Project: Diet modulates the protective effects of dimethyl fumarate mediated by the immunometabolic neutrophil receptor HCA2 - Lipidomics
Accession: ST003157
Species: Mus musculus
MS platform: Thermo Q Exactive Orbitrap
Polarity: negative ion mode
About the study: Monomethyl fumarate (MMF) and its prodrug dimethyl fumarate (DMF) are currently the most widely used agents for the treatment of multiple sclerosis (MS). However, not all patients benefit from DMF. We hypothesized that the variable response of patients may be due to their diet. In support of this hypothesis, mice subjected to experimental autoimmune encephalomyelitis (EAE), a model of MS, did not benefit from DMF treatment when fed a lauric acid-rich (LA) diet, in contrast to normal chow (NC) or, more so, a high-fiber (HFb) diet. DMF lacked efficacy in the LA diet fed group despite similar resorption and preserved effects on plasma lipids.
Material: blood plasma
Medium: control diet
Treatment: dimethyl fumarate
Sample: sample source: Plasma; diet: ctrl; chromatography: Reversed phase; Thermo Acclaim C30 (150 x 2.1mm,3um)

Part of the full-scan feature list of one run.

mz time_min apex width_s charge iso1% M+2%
1199.5132 16.46 3.9e4 7 - - -
874.5987 16.50 2.5e5 12 1 50 -
847.6649 16.50 2.5e5 14 1 25 -
732.5945 16.50 2.4e5 11 1 41 -
1018.7463 16.50 1.4e5 11 1 56 95
714.8461 16.50 7.0e4 34 - - -
678.6427 16.50 6.6e4 29 1 59 -
972.7401 16.50 6.5e4 11 - - -
1146.5481 16.50 6.4e4 9 1 53 -
728.6451 16.50 4.8e4 11 - - -
654.6067 16.50 4.8e4 11 - - -
1086.7341 16.50 4.2e4 8 1 71 93
1282.5222 16.50 4.1e4 9 - - -
1055.7369 16.50 4.0e4 16 - - -
834.6415 16.53 5.4e5 13 1 63 18
902.6291 16.53 1.3e5 13 1 55 -
830.5954 16.53 1.2e5 89 - - -
738.8912 16.53 1.1e5 34 - - -
578.8712 16.53 9.0e4 38 - - -
806.8785 16.53 8.7e4 34 - - -
1163.7532 16.53 8.4e4 15 1 67 -
970.6169 16.53 7.9e4 11 - - -
1038.6042 16.53 6.2e4 13 - - -
800.5828 16.53 6.2e4 11 - - -
1174.5800 16.53 4.7e4 13 - - -
1106.5909 16.53 4.2e4 16 - - -
685.5939 16.57 4.6e5 13 1 24 -
885.7098 16.57 4.6e5 16 1 52 16
736.6482 16.57 4.2e5 13 1 46 12
791.5395 16.57 2.8e5 9 1 53 -
808.5218 16.57 2.6e5 11 1 41 94
940.8001 16.57 2.0e5 14 1 79 32
706.6376 16.57 1.9e5 11 1 48 -
774.5287 16.57 1.9e5 13 1 54 -
781.5101 16.57 1.7e5 9 - - -
774.5603 16.57 1.1e5 11 1 50 81
953.6976 16.57 1.1e5 16 1 62 -
1098.5471 16.57 1.0e5 11 - - -
1340.2428 16.57 1.0e5 9 1 84 -
728.5399 16.57 8.4e4 9 - - -
783.5076 16.57 7.5e4 14 - - -
769.6487 16.57 6.3e4 11 1 60 -
390.3750 16.57 6.0e4 9 - - -
942.8535 16.57 5.5e4 31 - - -
1021.6851 16.57 5.4e4 13 1 65 -
782.8354 16.57 5.4e4 66 - - -
598.8550 16.57 4.1e4 11 - - -
826.6800 16.61 4.5e5 12 1 50 -
826.5974 16.61 3.8e5 14 1 53 17
872.6863 16.61 3.7e5 11 1 59 -
588.8996 16.61 3.7e5 41 1 11 -
847.6948 16.61 3.2e5 15 1 56 16
656.8879 16.61 2.7e5 42 1 12 -
724.8757 16.61 2.3e5 39 1 13 -
894.5851 16.61 2.0e5 11 1 52 -
962.5725 16.61 1.8e5 11 1 44 -
889.6742 16.61 1.7e5 32 - - -
900.6709 16.61 1.6e5 17 1 53 17
792.8637 16.61 1.5e5 32 - - -
940.6730 16.61 1.3e5 9 - - -
1030.5603 16.61 1.3e5 11 1 62 -
726.5640 16.61 1.2e5 10 - - -
729.5467 16.61 1.2e5 14 1 40 -
1166.5353 16.61 8.0e4 11 1 53 -
928.8393 16.61 7.6e4 29 - - -
1032.7413 16.61 7.5e4 15 1 64 -
874.8676 16.61 7.3e4 26 - - -
996.8250 16.61 5.5e4 28 - - -
1234.5220 16.61 5.5e4 11 - - -
1089.6728 16.61 5.4e4 13 1 52 -
605.8900 16.61 5.2e4 75 - - -
1370.4979 16.61 4.6e4 9 - - -
728.8618 16.61 4.3e4 36 - - -
896.6774 16.64 5.2e5 17 1 59 -
534.9276 16.64 1.2e5 36 - - -
860.8516 16.64 1.0e5 29 - - -
964.6616 16.64 9.3e4 9 1 64 -
646.8583 16.64 7.0e4 77 - - -
564.9383 16.64 4.5e4 32 - - -
632.9271 16.64 4.2e4 32 - - -
688.6029 16.68 3.9e5 12 1 39 -
898.6909 16.68 3.2e5 20 1 46 -
715.6225 16.68 2.2e5 8 - - -
810.6371 16.73 6.6e5 13 1 36 14
782.6081 16.73 3.9e5 13 1 55 -
876.6118 16.73 2.4e5 13 1 59 -
914.6893 16.73 2.1e5 18 1 72 27
962.6882 16.73 2.1e5 15 1 63 -
680.6190 16.73 1.7e5 11 - - -
742.6588 16.73 1.5e5 13 - - -
946.8082 16.73 1.4e5 10 - - -
959.7571 16.73 1.2e5 20 1 48 -
1473.5851 16.73 1.1e5 25 - - -
1353.5974 16.73 8.0e4 21 - - -
1009.7455 16.73 7.2e4 22 - - -
933.7426 16.73 6.7e4 18 - - -
956.6602 16.73 6.2e4 32 - - -
1946.3277 16.78 6.7e5 14 1 130 74
941.6963 16.78 6.6e5 14 1 55 17
873.7101 16.78 6.2e5 11 1 66 17
849.6640 16.78 5.5e5 21 1 56 41
2014.3149 16.78 5.1e5 14 1 109 86
914.7821 16.78 5.0e5 11 1 65 -
2082.3025 16.78 4.8e5 16 1 117 66
876.6805 16.78 4.2e5 16 1 48 -
917.6503 16.78 4.2e5 16 1 54 49
985.6387 16.78 3.9e5 16 1 60 53
745.6128 16.78 3.7e5 11 - - -
1145.6581 16.78 3.4e5 16 1 63 -
1349.6195 16.78 3.0e5 17 1 62 -
1080.6426 16.78 2.7e5 17 1 48 -
888.6714 16.78 2.6e5 30 - - -
944.6700 16.78 2.4e5 16 1 55 -
1012.6564 16.78 2.4e5 16 1 66 -
862.6567 16.78 2.1e5 18 1 54 23
903.7200 16.78 2.1e5 16 1 73 -
1216.6158 16.78 2.1e5 17 1 63 -
2829.9895 16.78 1.9e5 11 - - -
765.5217 16.78 1.8e5 11 - - -
1284.6011 16.78 1.8e5 16 1 49 -
293.1758 16.78 1.8e5 21 - - -
1195.7791 16.78 1.6e5 14 1 56 -
964.7051 16.78 1.5e5 16 1 65 -
1022.7595 16.78 1.5e5 16 - - -
2031.3164 16.78 1.5e5 11 1 82 -
989.6494 16.78 1.4e5 13 - - -
1961.3505 16.78 1.4e5 14 1 66 -
734.5924 16.78 1.4e5 12 - - -
971.7062 16.78 1.3e5 13 - - -
2073.2734 16.78 1.3e5 13 - - -
784.5028 16.78 1.2e5 15 - - -
1892.3562 16.78 1.1e5 11 1 95 -
1039.6933 16.78 1.1e5 17 1 85 -
1964.3255 16.78 1.1e5 11 - - -
1824.3681 16.78 1.1e5 11 - - -
1800.3294 16.78 1.1e5 13 1 103 -
1175.6698 16.78 1.0e5 16 1 71 -
1243.6519 16.78 1.0e5 14 - - -
944.5974 16.78 1.0e5 13 - - -
2167.2889 16.78 9.5e4 13 - - -
2210.2582 16.78 9.3e4 11 - - -
2208.2486 16.78 9.2e4 13 - - -
1311.6424 16.78 8.7e4 17 - - -
2300.2661 16.78 7.8e4 11 - - -
1243.8436 16.78 7.6e4 14 - - -
1261.5961 16.78 7.4e4 17 - - -
362.1669 16.78 7.3e4 20 - - -
1940.3069 16.78 7.3e4 11 - - -
1529.5360 16.78 7.3e4 27 - - -
1107.8690 16.78 7.2e4 13 - - -
1079.6266 16.78 6.9e4 16 - - -
1397.5702 16.78 5.9e4 18 - - -
890.6780 16.78 5.9e4 32 - - -
509.4956 16.78 5.5e4 77 - - -
1335.6032 16.81 7.7e5 21 1 68 25
1053.6265 16.81 4.1e5 16 1 48 36
708.6516 16.81 4.0e5 13 1 42 -
1009.6826 16.81 4.0e5 16 1 57 -
1077.6711 16.81 3.8e5 16 1 56 17
1213.6461 16.81 3.5e5 16 1 58 18
2150.2880 16.81 3.2e5 16 1 119 81
1121.6122 16.81 2.7e5 17 1 64 59
1148.6287 16.81 2.6e5 17 1 53 -
1281.6326 16.81 2.6e5 21 1 72 19
2694.0224 16.81 2.5e5 11 - - -
859.7620 16.81 2.2e5 16 - - -
2762.0031 16.81 2.2e5 11 - - -
2218.2766 16.81 2.1e5 16 1 118 95
754.6568 16.81 2.0e5 13 1 48 -
1257.5882 16.81 2.0e5 17 1 60 49
2029.3324 16.81 1.7e5 11 - - -
2005.2862 16.81 1.5e5 11 1 55 -
2096.3220 16.81 1.3e5 13 1 90 71
1107.6827 16.81 1.3e5 16 1 56 -
2286.2575 16.81 1.3e5 13 1 88 -
724.6470 16.81 1.3e5 17 1 59 -
1936.2989 16.81 1.2e5 11 1 87 -
2164.2998 16.81 1.2e5 14 1 121 -
1125.6241 16.81 1.2e5 14 - - -
867.6570 16.81 1.1e5 11 - - -
800.6175 16.81 1.1e5 19 - - -
1057.6348 16.81 1.1e5 16 1 67 -
2354.2471 16.81 1.0e5 13 1 111 -
1869.3115 16.81 9.3e4 11 - - -
2232.2844 16.81 8.8e4 13 1 95 -
2141.2624 16.81 8.3e4 14 - - -
1004.6169 16.81 5.8e4 13 - - -
1379.6273 16.81 5.5e4 19 - - -
1277.5696 16.81 5.0e4 17 - - -
1403.5906 16.86 6.0e5 21 1 53 22
682.6366 16.86 4.4e5 14 1 43 -
1471.5789 16.86 3.7e5 23 1 63 -
872.6760 16.86 3.3e5 21 - - -
1189.6008 16.86 2.7e5 19 1 64 41
1417.6077 16.86 2.0e5 19 1 62 -
728.6422 16.86 1.8e5 9 1 40 -
1325.5744 16.86 1.7e5 21 1 60 62
1189.7665 16.86 1.6e5 19 1 71 -
1485.5961 16.86 1.6e5 27 1 71 -
1393.5629 16.86 1.5e5 23 1 73 40
